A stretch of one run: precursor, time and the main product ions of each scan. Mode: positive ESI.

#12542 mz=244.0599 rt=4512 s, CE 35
m/e I
188.048 100
216.075 54
189.111 42
229.209 33
186.815 31
227.116 30
223.169 28
203.066 27
214.110 26
226.284 23

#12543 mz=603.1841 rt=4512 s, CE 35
m/e I
459.171 100
317.135 71
458.415 68
287.083 51
286.070 43
459.803 42
233.017 23
203.111 17
518.363 16
401.181 11

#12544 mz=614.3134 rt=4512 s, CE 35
m/e I
328.177 100
471.531 55
287.284 27
595.488 21
269.289 16
596.292 16
567.660 11
344.914 10
597.219 10
460.454 8

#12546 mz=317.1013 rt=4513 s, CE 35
m/e I
233.054 100
232.238 11
231.068 10

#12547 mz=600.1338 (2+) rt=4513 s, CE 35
m/e I
457.385 100
458.286 7
477.688 3

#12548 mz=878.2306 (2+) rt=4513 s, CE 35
m/e I
592.202 100
859.934 15
449.353 9
407.064 5
779.816 3

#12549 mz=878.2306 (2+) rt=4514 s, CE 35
m/e I
592.248 100
592.895 30
449.264 21

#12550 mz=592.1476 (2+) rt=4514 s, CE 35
m/e I
449.356 100
458.404 26
450.294 11
459.795 5
469.444 4

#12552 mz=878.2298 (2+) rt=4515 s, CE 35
m/e I
592.193 100
449.161 15
860.487 9
859.515 7
819.443 4
831.698 3

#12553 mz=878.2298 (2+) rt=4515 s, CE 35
m/e I
592.235 100
592.873 25
449.222 13
458.251 4

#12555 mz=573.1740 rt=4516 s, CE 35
m/e I
288.159 100
287.111 91
203.018 40
289.202 31
204.088 21
372.167 14
490.231 9
557.269 8
371.270 8
270.223 7

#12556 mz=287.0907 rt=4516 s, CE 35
m/e I
204.037 100
203.118 54
205.027 45
202.232 4

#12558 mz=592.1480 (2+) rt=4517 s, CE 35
m/e I
449.226 100
449.828 64
458.078 19
459.018 17
469.557 11
459.870 4
457.428 3
460.555 3

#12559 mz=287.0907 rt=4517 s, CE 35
m/e I
204.051 100
203.056 49
205.017 41
202.074 4

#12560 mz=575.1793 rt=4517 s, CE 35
m/e I
288.091 100
287.130 90
289.099 41
203.017 41
204.077 26
372.178 18
557.244 9
371.151 8
491.224 8
432.363 7

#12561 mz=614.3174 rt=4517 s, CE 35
m/e I
328.123 100
287.090 30
269.218 11
203.169 8
471.783 8
471.182 8
480.931 6
595.561 6
480.326 5
529.181 5

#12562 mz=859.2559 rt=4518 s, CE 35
m/e I
573.146 100
287.229 26
555.254 8
489.286 7
371.224 5
269.126 4
245.062 4

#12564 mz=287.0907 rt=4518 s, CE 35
m/e I
202.985 100

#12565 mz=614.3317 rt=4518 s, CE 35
m/e I
328.116 100
287.255 27
595.248 12
203.088 11
269.132 8
471.134 7
596.336 5
460.486 4
553.682 4
465.093 3

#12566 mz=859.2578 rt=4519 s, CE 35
m/e I
573.213 100
287.169 33
555.259 12
840.515 11
269.199 4
696.288 4
519.168 4
488.674 4
841.394 3

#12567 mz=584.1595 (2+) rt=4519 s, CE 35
m/e I
441.321 100
449.790 17
287.171 17
450.564 17
595.237 9
440.348 6
398.882 4
461.419 4
596.258 4
543.063 3

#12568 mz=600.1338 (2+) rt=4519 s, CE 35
m/e I
457.712 100
458.828 3

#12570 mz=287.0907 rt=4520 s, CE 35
m/e I
202.973 100

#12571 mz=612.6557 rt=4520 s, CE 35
m/e I
594.698 100
527.255 99
595.438 63
528.243 58
365.241 55
466.791 50
566.695 49
593.962 49
362.232 48
478.145 48

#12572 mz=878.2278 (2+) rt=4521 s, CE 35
m/e I
592.448 100
593.333 10
449.408 9
860.604 4

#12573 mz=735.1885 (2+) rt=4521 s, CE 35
m/e I
592.893 100

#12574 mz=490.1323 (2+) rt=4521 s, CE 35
m/e I
203.049 100
287.083 56
471.340 30
288.077 26
429.436 21
269.177 18
204.005 16
346.474 16
472.401 9
270.079 7

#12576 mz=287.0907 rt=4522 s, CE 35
m/e I
203.040 100
204.048 51
202.166 5

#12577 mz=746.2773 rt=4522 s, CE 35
m/e I
727.309 100
720.842 92
565.722 72
267.077 68
398.247 66
668.149 58
700.071 54
449.235 52
709.135 45
547.377 43

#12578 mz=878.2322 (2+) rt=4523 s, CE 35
m/e I
592.445 100
449.453 16
593.336 8
860.211 5
861.596 3

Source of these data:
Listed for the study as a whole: Petroselinum crispum, blank sample
Instrument: LTQ-FT (Thermo Fisher Scientific)
Sample: tissue: shoot; organism: Petroselinum crispum; treatment: cultivation shelf grown
Project: LC-MS analysis of parsley
Accession: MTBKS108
